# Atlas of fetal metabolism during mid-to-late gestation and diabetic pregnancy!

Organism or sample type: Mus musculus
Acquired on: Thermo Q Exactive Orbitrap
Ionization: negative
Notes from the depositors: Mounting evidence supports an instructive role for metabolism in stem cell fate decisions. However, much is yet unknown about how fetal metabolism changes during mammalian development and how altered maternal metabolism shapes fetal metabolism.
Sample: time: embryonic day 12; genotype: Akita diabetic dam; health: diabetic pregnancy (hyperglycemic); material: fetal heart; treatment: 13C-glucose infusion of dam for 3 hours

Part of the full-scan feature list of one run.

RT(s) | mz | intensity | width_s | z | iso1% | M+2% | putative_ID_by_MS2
116 | 181.9901 | 2.3e5 | 8 | - | - | - |
119 | 199.1436 | 3.3e7 | 11 | 1 | 10 | - |
119 | 115.0748 | 2.6e7 | 8 | - | - | - |
119 | 135.0434 | 2.3e7 | 11 | 1 | 8 | - |
119 | 275.0677 | 4.9e6 | 11 | - | - | - |
119 | 254.1150 | 4.6e6 | 11 | 1 | 8 | - |
119 | 181.1330 | 2.2e6 | 8 | - | - | - |
119 | 112.9839 | 1.4e6 | 8 | - | - | - |
119 | 299.1122 | 1.3e6 | 15 | - | - | - |
119 | 113.0591 | 8.2e5 | 11 | - | - | - |
119 | 243.1588 | 6.9e5 | 11 | - | - | - |
119 | 157.0853 | 6.8e5 | 17 | - | - | - |
119 | 283.1175 | 6.6e5 | 14 | - | - | - |
119 | 257.1744 | 6.4e5 | 11 | - | - | - |
119 | 202.1069 | 5.7e5 | 11 | - | - | - |
119 | 184.0964 | 5.4e5 | 8 | - | - | - |
119 | 200.1276 | 4.8e5 | 11 | - | - | - |
119 | 685.4323 | 4.5e5 | 8 | - | - | - |
119 | 242.1387 | 4.3e5 | 11 | - | - | - |
119 | 152.5330 | 4.0e5 | 11 | - | - | - |
119 | 173.0803 | 3.2e5 | 14 | - | - | - |
119 | 306.0750 | 3.0e5 | 8 | - | - | - |
119 | 216.1225 | 2.7e5 | 15 | - | - | - |
119 | 203.0910 | 2.5e5 | 12 | - | - | - |
119 | 377.0211 | 2.5e5 | 8 | - | - | - |
119 | 229.1432 | 2.5e5 | 26 | - | - | - |
119 | 236.0915 | 2.5e5 | 8 | - | - | - |
119 | 308.1157 | 2.4e5 | 8 | - | - | - |
119 | 235.1207 | 2.4e5 | 15 | - | - | - |
119 | 139.0747 | 2.3e5 | 17 | - | - | - |
122 | 101.0591 | 2.9e6 | 20 | 1 | 5 | - |
124 | 103.0384 | 3.6e5 | 23 | - | - | - |
124 | 190.0526 | 2.7e5 | 48 | - | - | - |
124 | 151.0383 | 2.6e5 | 40 | - | - | - |
128 | 186.1119 | 8.5e5 | 58 | - | - | - |
128 | 172.9897 | 2.5e5 | 15 | - | - | - |
128 | 170.9952 | 2.4e5 | 76 | - | - | - |
131 | 148.9992 | 5.6e6 | 21 | 1 | 3 | - |
131 | 179.0098 | 8.4e5 | 21 | - | - | - |
131 | 91.0204 | 6.7e5 | 24 | - | - | - |
131 | 214.9866 | 4.2e5 | 15 | - | - | - |
133 | 120.9910 | 7.3e5 | 12 | - | - | - |
133 | 665.2983 | 2.4e5 | 21 | 1 | 41 | - |
136 | 121.0418 | 4.2e6 | 18 | 1 | 8 | - |
136 | 121.0630 | 2.2e6 | 9 | 1 | 7 | - |
136 | 121.0336 | 1.1e6 | 37 | - | - | - |
136 | 121.0206 | 6.0e5 | 15 | - | - | - |
136 | 122.0351 | 2.3e5 | 15 | - | - | - |
139 | 121.0277 | 4.3e8 | 30 | 1 | 8 | - |
142 | 121.0137 | 4.1e6 | 9 | 1 | 8 | - |
142 | 121.0322 | 3.1e6 | 37 | 1 | 8 | 52 |
142 | 121.0313 | 2.5e6 | 34 | 1 | 10 | 64 |
142 | 121.0219 | 1.5e6 | 37 | 1 | 16 | - |
142 | 121.0096 | 1.2e6 | 18 | - | - | - |
142 | 77.0379 | 1.2e6 | 37 | 1 | 5 | - |
142 | 121.0349 | 1.0e6 | 22 | 1 | 8 | 95 |
142 | 99.0435 | 3.4e5 | 46 | - | - | - |
145 | 120.9919 | 1.9e6 | 18 | 1 | 7 | - |
145 | 121.0187 | 1.2e6 | 24 | - | - | - |
145 | 121.0369 | 1.1e6 | 34 | - | - | - |
145 | 121.0166 | 7.2e5 | 34 | - | - | - |
145 | 121.0391 | 6.9e5 | 12 | - | - | - |
149 | 121.0129 | 4.0e6 | 13 | 1 | 9 | - |
149 | 120.9929 | 2.2e6 | 19 | 1 | 6 | - |
149 | 87.0434 | 1.3e6 | 9 | - | - | - |
149 | 117.0540 | 6.1e5 | 46 | 1 | 8 | - |
149 | 154.9968 | 5.8e5 | 22 | - | - | - |
155 | 121.0468 | 6.4e5 | 44 | - | - | - |
155 | 242.9815 | 4.5e5 | 40 | - | - | - |
155 | 125.0337 | 2.3e5 | 41 | - | - | - |
158 | 121.0426 | 2.9e6 | 37 | 1 | 8 | - |
158 | 121.0635 | 2.3e6 | 40 | 1 | 7 | - |
158 | 87.0435 | 1.8e6 | 34 | 1 | 4 | - |
158 | 194.0112 | 2.5e5 | 31 | - | - | - |
161 | 121.0242 | 5.5e6 | 12 | 1 | 7 | - |
170 | 217.0022 | 1.1e6 | 41 | - | - | - |
170 | 85.0278 | 3.9e5 | 44 | - | - | - |
170 | 218.9993 | 3.5e5 | 41 | - | - | - |
170 | 199.0595 | 2.3e5 | 19 | - | - | - |
177 | 133.9900 | 2.3e5 | 25 | - | - | - |
180 | 121.0429 | 9.2e5 | 22 | - | - | - |
180 | 138.0179 | 2.8e5 | 41 | - | - | - |
199 | 111.0183 | 7.6e5 | 29 | 1 | 10 | 2 |
202 | 218.1020 | 6.9e6 | 57 | 1 | 9 | - |
202 | 87.0071 | 6.2e5 | 35 | 1 | 12 | - |
202 | 437.2118 | 5.2e5 | 48 | 1 | 19 | - |
205 | 462.1894 | 2.4e5 | 109 | - | - | - |
208 | 73.0279 | 5.8e5 | 41 | 1 | 3 | - |
212 | 142.0492 | 2.7e5 | 51 | 1 | 12 | 7 |
215 | 130.0492 | 3.6e5 | 48 | - | - | - |
215 | 117.0176 | 3.0e5 | 35 | - | - | - |
218 | 189.0024 | 2.8e5 | 29 | 1 | 7 | - |
221 | 134.0455 | 1.3e6 | 38 | 1 | 6 | - |
221 | 166.0163 | 8.0e5 | 38 | 1 | 5 | 9 |
224 | 103.0384 | 1.8e6 | 83 | 1 | 4 | - |
224 | 89.0228 | 9.5e5 | 19 | - | - | - |
228 | 166.0526 | 3.3e6 | 26 | - | - | - |
228 | 92.0328 | 1.1e6 | 10 | - | - | - |
231 | 90.0261 | 1.5e6 | 10 | - | - | - |
231 | 181.0490 | 5.2e5 | 35 | 1 | 11 | - |
231 | 196.0269 | 4.9e5 | 35 | - | - | - |
231 | 298.1046 | 2.4e5 | 54 | 1 | 10 | - |
234 | 160.0598 | 6.7e5 | 45 | 1 | 7 | 5 |
237 | 178.0163 | 3.7e6 | 38 | 1 | 5 | 4 |
240 | 92.0327 | 1.8e7 | 13 | 1 | 0 | 1 |
240 | 164.0700 | 3.4e6 | 22 | 1 | 8 | - |
240 | 89.0142 | 4.4e5 | 19 | 1 | 6 | - |
240 | 89.0454 | 3.6e5 | 26 | 1 | 14 | 24 |
240 | 183.0411 | 3.3e5 | 41 | - | - | - |
243 | 89.0227 | 5.2e7 | 33 | 1 | 0 | 10 |
243 | 92.0328 | 1.9e7 | 16 | 1 | 0 | 1 |
243 | 90.0261 | 7.3e6 | 33 | 1 | 0 | 3 |
243 | 166.0526 | 3.6e6 | 22 | - | - | - |
243 | 187.0403 | 5.1e5 | 22 | - | - | - |
243 | 190.0503 | 3.6e5 | 22 | 1 | 14 | 9 |
247 | 89.0317 | 6.7e5 | 16 | 1 | 13 | 43 |
247 | 89.0200 | 3.8e5 | 26 | 1 | 13 | - |
247 | 92.0423 | 2.3e5 | 29 | - | - | - |
250 | 89.0133 | 5.3e5 | 26 | 1 | 5 | - |
250 | 360.0697 | 4.5e5 | 42 | 1 | 15 | 4 |
250 | 172.0598 | 2.5e5 | 36 | 1 | 11 | - |
253 | 135.0645 | 3.1e6 | 29 | 1 | 5 | 1 |
256 | 130.0856 | 2.4e6 | 10 | - | - | - |
256 | 89.0003 | 3.4e5 | 36 | - | - | - |
256 | 91.0384 | 3.0e5 | 29 | - | - | - |
260 | 152.0006 | 2.4e6 | 10 | 1 | 5 | 5 |
260 | 89.0321 | 5.0e5 | 39 | - | - | - |
260 | 89.0142 | 2.4e5 | 35 | - | - | - |
263 | 92.0328 | 1.7e7 | 29 | - | - | - |
263 | 94.9790 | 9.1e5 | 143 | - | - | - |
266 | 130.0856 | 5.4e6 | 36 | 1 | 6 | - |
266 | 128.0336 | 9.7e5 | 39 | 1 | 9 | 5 |
266 | 193.0702 | 2.3e5 | 32 | - | - | - |
270 | 306.0565 | 3.1e5 | 16 | 1 | 15 | - |
273 | 217.0815 | 3.0e5 | 32 | 1 | 24 | 19 |
276 | 146.9643 | 1.7e6 | 19 | - | - | - |
276 | 273.0750 | 3.2e5 | 25 | - | - | - |
279 | 155.0081 | 9.5e5 | 16 | - | - | - |
282 | 146.0442 | 1.1e6 | 9 | - | - | - |
282 | 148.0420 | 7.1e5 | 9 | - | - | - |
285 | 156.0115 | 3.0e5 | 32 | - | - | - |
292 | 166.0527 | 3.1e6 | 19 | - | - | - |
292 | 178.0705 | 4.4e5 | 32 | 1 | 6 | - |
292 | 144.0285 | 2.7e5 | 26 | 1 | 9 | 9 |
295 | 146.0442 | 3.3e6 | 19 | 1 | 6 | 57 |
298 | 189.0388 | 2.4e5 | 19 | 1 | 7 | - |
302 | 203.0810 | 1.7e6 | 28 | 1 | 11 | - |
302 | 124.9897 | 3.6e5 | 25 | - | - | - |
311 | 399.0806 | 2.8e7 | 25 | 1 | 11 | 3 |
311 | 199.0067 | 5.8e5 | 28 | 1 | 5 | - |
311 | 199.0455 | 4.1e5 | 28 | - | - | - |
311 | 80.9726 | 2.3e5 | 16 | - | - | - |
314 | 199.0360 | 7.0e7 | 28 | 1 | 5 | 1 |
314 | 407.0663 | 2.8e5 | 28 | 1 | 16 | - |
314 | 122.9740 | 2.4e5 | 66 | - | - | - |
317 | 621.1067 | 8.8e5 | 25 | 1 | 17 | 5 |
317 | 421.0626 | 7.0e5 | 37 | 1 | 13 | 4 |
317 | 199.0264 | 5.1e5 | 31 | - | - | - |
317 | 410.1235 | 5.0e5 | 44 | - | - | - |
317 | 199.0285 | 4.6e5 | 34 | - | - | - |
317 | 198.9614 | 3.2e5 | 25 | - | - | - |
317 | 610.1674 | 2.8e5 | 31 | 1 | 22 | - |
317 | 199.1087 | 2.7e5 | 12 | - | - | - |
320 | 391.0630 | 5.0e6 | 22 | 1 | 12 | 3 |
323 | 191.0182 | 1.3e7 | 34 | 1 | 6 | 1 |
323 | 129.0176 | 5.0e6 | 38 | 1 | 5 | 1 |
323 | 166.0527 | 2.8e6 | 12 | - | - | - |
323 | 383.0450 | 2.3e6 | 19 | 1 | 12 | 3 |
323 | 85.0279 | 2.3e5 | 41 | - | - | - |
326 | 163.0595 | 3.6e5 | 31 | 1 | 9 | - |
329 | 221.0181 | 4.5e5 | 50 | - | - | - |
333 | 116.0701 | 3.0e6 | 25 | 1 | 5 | - |
333 | 171.0646 | 4.7e5 | 34 | 1 | 10 | - |
333 | 187.0960 | 4.2e5 | 28 | 1 | 10 | - |
336 | 376.1166 | 6.3e5 | 28 | 1 | 16 | 4 |
336 | 443.1051 | 2.6e5 | 19 | 1 | 14 | - |
339 | 124.0057 | 3.6e5 | 34 | - | - | - |
342 | 166.0527 | 3.1e6 | 25 | - | - | - |
342 | 243.0609 | 4.5e5 | 29 | 1 | 10 | 3 | Pseudouridine, C9H12N2O6 [M-H]-
352 | 179.0334 | 8.9e5 | 29 | 1 | 11 | - |
352 | 139.0415 | 2.8e5 | 10 | - | - | - |
358 | 114.0544 | 5.8e6 | 26 | 1 | 6 | 1 |
358 | 166.0527 | 3.0e6 | 29 | - | - | - |
358 | 180.0650 | 2.4e6 | 22 | 1 | 10 | - |
358 | 202.0470 | 3.5e5 | 19 | 1 | 9 | - |
358 | 391.1527 | 2.9e5 | 19 | 1 | 15 | - |
358 | 270.0641 | 2.6e5 | 23 | - | - | - |
358 | 252.1076 | 2.2e5 | 22 | - | - | - |
361 | 229.0468 | 3.1e5 | 22 | 1 | 7 | - |
364 | 139.0416 | 1.3e6 | 22 | - | - | - |
364 | 138.0382 | 6.4e5 | 13 | - | - | - |
364 | 151.0595 | 3.4e5 | 25 | 1 | 8 | - |
364 | 137.0349 | 2.7e5 | 22 | - | - | - |
368 | 164.0370 | 3.6e5 | 19 | - | - | - |
371 | 287.0508 | 9.9e5 | 22 | 1 | 13 | 3 |
371 | 133.0126 | 9.7e5 | 38 | 1 | 4 | 12 |
371 | 103.0020 | 4.6e5 | 29 | 1 | 3 | - |
371 | 120.0649 | 4.3e5 | 22 | - | - | - |
371 | 362.1011 | 2.5e5 | 22 | 1 | 14 | - |
374 | 163.0232 | 1.7e6 | 26 | 1 | 5 | 1 |
374 | 173.0915 | 1.0e6 | 19 | 1 | 6 | - |
374 | 264.0885 | 2.9e5 | 19 | 1 | 12 | - |
377 | 135.0281 | 2.9e7 | 16 | 1 | 5 | 1 |
377 | 222.0969 | 3.0e6 | 22 | 1 | 9 | 1 |
377 | 101.0228 | 1.8e6 | 26 | 1 | 5 | - |
377 | 220.1176 | 3.2e5 | 22 | 1 | 10 | - |
380 | 173.0803 | 4.0e5 | 22 | 1 | 9 | - |
380 | 190.0130 | 3.9e5 | 25 | - | - | - |
380 | 197.0205 | 3.6e5 | 22 | 1 | 6 | - |
380 | 135.0105 | 2.6e5 | 19 | - | - | - |
384 | 96.9681 | 1.5e6 | 10 | - | - | - |
384 | 279.0516 | 9.9e5 | 16 | 1 | 9 | - |
384 | 315.0916 | 4.3e5 | 23 | 1 | 23 | 13 |
384 | 135.0239 | 2.4e5 | 26 | - | - | - |
384 | 278.0552 | 2.3e5 | 16 | - | - | - |
387 | 271.0659 | 5.1e5 | 20 | 1 | 10 | - |
387 | 167.0194 | 3.2e5 | 26 | 1 | 8 | - |
387 | 323.0774 | 2.9e5 | 20 | 1 | 20 | 14 |
387 | 102.0544 | 2.6e5 | 29 | - | - | - |
390 | 196.0730 | 7.7e5 | 16 | 1 | 6 | 30 |
390 | 146.0805 | 2.9e5 | 16 | - | - | - |
393 | 165.0388 | 1.8e6 | 16 | 1 | 6 | 2 |
393 | 305.0435 | 5.3e5 | 22 | 1 | 10 | 5 |
397 | 96.9681 | 8.4e6 | 22 | 1 | 1 | 37 |
397 | 129.0176 | 3.3e6 | 22 | 1 | 5 | - |
397 | 191.0182 | 2.7e6 | 26 | 1 | 6 | 1 |
397 | 246.0558 | 7.4e5 | 26 | 1 | 7 | - |
403 | 280.1025 | 2.7e6 | 19 | 1 | 30 | 19 |
403 | 286.1227 | 1.2e6 | 19 | 1 | 4 | 31 |
403 | 197.8064 | 1.1e6 | 16 | - | - | - |
403 | 195.8094 | 8.2e5 | 16 | - | - | - |
403 | 199.8035 | 5.5e5 | 16 | - | - | - |
403 | 250.0920 | 4.3e5 | 19 | - | - | - |
403 | 283.1126 | 3.9e5 | 19 | 1 | 29 | - |
403 | 256.1122 | 2.4e5 | 19 | 1 | 14 | - |
406 | 217.0471 | 4.1e6 | 19 | 1 | 16 | 34 |
406 | 223.0671 | 1.3e6 | 22 | - | - | - |
406 | 242.0327 | 1.1e6 | 19 | 1 | 6 | 4 |
406 | 225.0642 | 4.5e5 | 22 | - | - | - |
406 | 220.0569 | 3.4e5 | 19 | 1 | 22 | 34 |
406 | 308.0974 | 3.2e5 | 19 | 1 | 17 | - |
406 | 134.8930 | 2.5e5 | 25 | - | - | - |
409 | 245.0421 | 6.1e6 | 19 | 1 | 13 | 34 |
409 | 118.0493 | 6.0e6 | 22 | 1 | 4 | 1 |
409 | 181.0702 | 8.9e5 | 22 | 1 | 17 | 9 |
409 | 248.0524 | 8.5e5 | 22 | - | - | - |
409 | 157.0350 | 4.3e5 | 16 | - | - | - |
409 | 249.0555 | 4.3e5 | 19 | 1 | 29 | 34 |
409 | 187.0903 | 2.8e5 | 22 | - | - | - |
409 | 250.0492 | 2.3e5 | 19 | - | - | - |
412 | 195.0495 | 5.7e6 | 22 | 1 | 8 | 1 |
412 | 275.0528 | 1.1e6 | 16 | 1 | 10 | 34 |
412 | 209.0652 | 5.0e5 | 19 | 1 | 14 | - |
412 | 181.9644 | 2.8e5 | 13 | - | - | - |
412 | 328.1233 | 2.3e5 | 16 | - | - | - |
415 | 215.0313 | 2.1e6 | 41 | 1 | 24 | 34 |
415 | 115.0020 | 1.8e6 | 34 | 1 | 4 | - |
415 | 221.0514 | 9.0e5 | 47 | - | - | - |
415 | 271.0028 | 8.7e5 | 47 | - | - | - |
415 | 381.0704 | 4.8e5 | 25 | 1 | 11 | - |
415 | 335.0936 | 3.3e5 | 43 | - | - | - |
415 | 223.0486 | 3.1e5 | 16 | - | - | - |
415 | 218.0415 | 3.1e5 | 19 | - | - | - |
419 | 334.0797 | 1.2e6 | 19 | 1 | 14 | 7 |
419 | 306.0850 | 2.4e5 | 15 | 1 | 19 | - |
419 | 159.0645 | 2.2e5 | 28 | - | - | - |
422 | 364.0903 | 8.5e5 | 25 | 1 | 12 | 5 |
422 | 190.0308 | 5.0e5 | 25 | 2 | 16 | - |
422 | 123.9684 | 4.1e5 | 12 | - | - | - |
422 | 124.0412 | 2.8e5 | 28 | - | - | - |
425 | 124.0215 | 1.9e6 | 22 | 1 | 2 | 3 |
428 | 123.9912 | 1.7e6 | 15 | 1 | 2 | 5 |
428 | 499.0488 | 1.4e6 | 22 | 1 | 10 | 16 |
428 | 124.0008 | 1.2e6 | 34 | - | - | - |
428 | 123.9692 | 1.1e6 | 28 | - | - | - |
428 | 123.9872 | 6.2e5 | 22 | - | - | - |
428 | 624.0629 | 5.9e5 | 22 | 1 | 14 | 24 |
428 | 124.0430 | 5.8e5 | 28 | - | - | - |
428 | 749.0772 | 4.2e5 | 25 | 1 | 26 | 29 |
428 | 874.0914 | 4.2e5 | 18 | 1 | 34 | 35 |
428 | 123.9996 | 3.9e5 | 34 | - | - | - |
428 | 197.0205 | 3.2e5 | 25 | - | - | - |
428 | 163.9981 | 2.6e5 | 28 | - | - | - |
428 | 124.0162 | 2.5e5 | 34 | - | - | - |
431 | 124.0056 | 1.8e8 | 28 | 1 | 0 | 5 |
431 | 249.0207 | 1.8e7 | 22 | 1 | 4 | 9 |
431 | 318.0942 | 4.8e6 | 25 | 1 | 11 | 2 |
431 | 125.0089 | 3.9e6 | 28 | - | - | - |
431 | 171.0047 | 2.6e6 | 25 | 1 | 4 | - |
431 | 381.1083 | 1.8e6 | 19 | 1 | 10 | - |
431 | 130.0492 | 1.3e6 | 22 | 1 | 5 | - |
431 | 125.0050 | 1.3e6 | 28 | - | - | - |
431 | 79.9553 | 1.2e6 | 18 | - | - | - |
431 | 125.0027 | 5.5e5 | 25 | - | - | - |
431 | 256.0942 | 4.2e5 | 22 | 1 | 12 | - |
431 | 506.1220 | 3.2e5 | 15 | 1 | 14 | - |
434 | 123.9942 | 3.2e5 | 22 | - | - | - |
437 | 304.0693 | 3.8e6 | 28 | 1 | 28 | 4 |
437 | 310.0894 | 1.7e6 | 25 | - | - | - |
437 | 91.0488 | 9.0e5 | 22 | - | - | - |
437 | 147.0668 | 8.5e5 | 9 | - | - | - |
437 | 190.0129 | 2.2e5 | 28 | - | - | - |
440 | 88.0388 | 5.4e6 | 16 | 1 | 7 | 4 |
440 | 130.0604 | 3.0e6 | 22 | 1 | 4 | - |
440 | 123.9901 | 1.9e6 | 28 | - | - | - |
440 | 124.0196 | 1.1e6 | 19 | - | - | - |
440 | 108.0107 | 7.9e5 | 13 | - | - | - |
440 | 123.9968 | 3.0e5 | 28 | - | - | - |
440 | 336.0955 | 2.5e5 | 22 | - | - | - |
440 | 630.1180 | 2.3e5 | 19 | - | - | - |
443 | 113.0227 | 4.3e5 | 34 | - | - | - |
443 | 92.0328 | 4.0e5 | 37 | - | - | - |
443 | 185.0746 | 3.6e5 | 31 | - | - | - |
443 | 270.0753 | 3.3e5 | 19 | 1 | 15 | 19 |
443 | 71.0123 | 2.8e5 | 47 | - | - | - |
443 | 505.1037 | 2.6e5 | 22 | - | - | - |
446 | 145.0601 | 1.3e7 | 25 | 1 | 12 | 10 |
446 | 662.0988 | 2.4e6 | 25 | 1 | 29 | 10 |
446 | 346.0540 | 2.0e6 | 25 | 1 | 12 | 4 |
446 | 89.0227 | 8.6e5 | 46 | 1 | 14 | 10 |
446 | 179.0544 | 7.1e5 | 34 | - | - | - |
446 | 325.1235 | 6.9e5 | 19 | - | - | - |
446 | 119.0333 | 4.0e5 | 62 | - | - | - |
446 | 127.0496 | 3.6e5 | 25 | 1 | 14 | 9 |
446 | 540.0511 | 3.4e5 | 25 | 1 | 17 | - |
446 | 331.1437 | 3.1e5 | 19 | 1 | 16 | 12 |
446 | 787.1130 | 3.1e5 | 25 | 1 | 37 | 13 |
446 | 148.0701 | 3.1e5 | 28 | - | - | - |
446 | 326.1271 | 3.0e5 | 19 | - | - | - |
446 | 270.0641 | 2.9e5 | 28 | 1 | 29 | 22 |
446 | 471.0679 | 2.7e5 | 28 | - | - | - |
446 | 311.1081 | 2.4e5 | 19 | 1 | 29 | 26 |
450 | 131.0445 | 2.9e6 | 25 | - | - | - |
450 | 288.0743 | 3.2e5 | 19 | 1 | 26 | 21 |
450 | 327.1304 | 2.3e5 | 19 | - | - | - |
453 | 165.0176 | 1.5e7 | 28 | 1 | 8 | - |
453 | 121.0278 | 3.1e6 | 31 | - | - | - |
453 | 431.0889 | 9.9e5 | 18 | 1 | 15 | 8 |
453 | 411.0728 | 3.7e5 | 18 | 1 | 35 | 20 |
453 | 266.0869 | 3.5e5 | 25 | - | - | - |
456 | 218.0655 | 6.0e5 | 25 | - | - | - |
456 | 199.0361 | 2.5e5 | 12 | - | - | - |
459 | 150.0575 | 3.3e5 | 9 | - | - | - |
459 | 129.0369 | 2.3e5 | 12 | - | - | - |
462 | 146.0441 | 2.7e7 | 12 | - | - | - |
462 | 292.0790 | 7.5e6 | 28 | 1 | 2 | 4 |
462 | 289.0690 | 2.5e6 | 31 | 1 | 26 | 4 |
462 | 593.1411 | 3.2e5 | 19 | 1 | 50 | 25 |
462 | 152.5329 | 2.6e5 | 25 | 2 | 15 | - |
465 | 286.0589 | 1.7e7 | 31 | 1 | 28 | 20 |
465 | 306.0751 | 6.9e6 | 28 | 1 | 10 | 4 |
465 | 96.9680 | 3.5e6 | 9 | - | - | - |
465 | 166.0163 | 1.4e6 | 28 | 1 | 9 | 4 |
465 | 263.0079 | 8.7e5 | 25 | 1 | 5 | - |
465 | 291.0757 | 8.5e5 | 28 | - | - | - |
465 | 168.0229 | 5.3e5 | 28 | - | - | - |
465 | 130.9992 | 2.9e5 | 22 | - | - | - |
468 | 166.0526 | 1.2e6 | 34 | - | - | - |
468 | 188.0548 | 9.1e5 | 25 | 1 | 12 | 7 |
468 | 231.0608 | 4.5e5 | 25 | 1 | 13 | 10 |
468 | 161.0438 | 4.0e5 | 59 | - | - | - |
471 | 214.0471 | 2.6e6 | 22 | 1 | 5 | 1 |
471 | 128.0336 | 1.6e6 | 18 | - | - | - |
471 | 261.0716 | 3.8e5 | 22 | 1 | 17 | 15 |
471 | 146.0236 | 3.6e5 | 25 | - | - | - |
471 | 469.1236 | 3.6e5 | 22 | 1 | 35 | 23 |
471 | 135.0383 | 3.2e5 | 12 | - | - | - |
474 | 146.0441 | 4.2e7 | 15 | - | - | - |
474 | 147.0475 | 1.3e7 | 25 | - | - | - |
474 | 148.0509 | 1.2e7 | 25 | - | - | - |
474 | 149.0542 | 3.0e6 | 22 | - | - | - |
474 | 104.0336 | 1.2e6 | 25 | - | - | - |
474 | 129.0176 | 1.1e6 | 12 | - | - | - |
474 | 102.0544 | 9.0e5 | 25 | - | - | - |
474 | 150.0576 | 8.1e5 | 22 | 1 | 17 | - |
474 | 200.0549 | 6.8e5 | 22 | - | - | - |
474 | 129.0370 | 4.3e5 | 19 | - | - | - |
474 | 130.0403 | 3.4e5 | 25 | - | - | - |
474 | 103.0577 | 3.2e5 | 25 | - | - | - |
474 | 201.0582 | 2.2e5 | 22 | - | - | - |
477 | 174.0391 | 2.4e7 | 12 | - | - | - |
477 | 244.0578 | 1.3e7 | 22 | 1 | 6 | 1 |
477 | 96.9679 | 8.7e6 | 22 | - | - | - |
477 | 182.0571 | 3.0e6 | 22 | 1 | 5 | - |
477 | 329.1102 | 9.4e5 | 19 | 1 | 33 | 28 |
477 | 78.9574 | 6.3e5 | 25 | - | - | - |
477 | 122.9835 | 6.0e5 | 22 | - | - | - |
477 | 110.9835 | 5.3e5 | 25 | - | - | - |
477 | 74.0231 | 3.3e5 | 22 | - | - | - |
477 | 152.0100 | 3.2e5 | 22 | - | - | - |
477 | 225.0631 | 3.1e5 | 25 | - | - | - |
477 | 146.0264 | 2.6e5 | 12 | - | - | - |
477 | 146.0512 | 2.4e5 | 15 | - | - | - |
484 | 132.0106 | 2.6e5 | 13 | - | - | - |
487 | 132.0285 | 3.1e7 | 25 | - | - | - |
487 | 133.0318 | 1.1e7 | 25 | - | - | - |
487 | 134.0351 | 6.3e6 | 22 | - | - | - |
487 | 175.0424 | 3.2e6 | 22 | - | - | - |
487 | 135.0385 | 2.0e6 | 25 | 1 | 11 | - |
487 | 176.0459 | 1.7e6 | 22 | - | - | - |
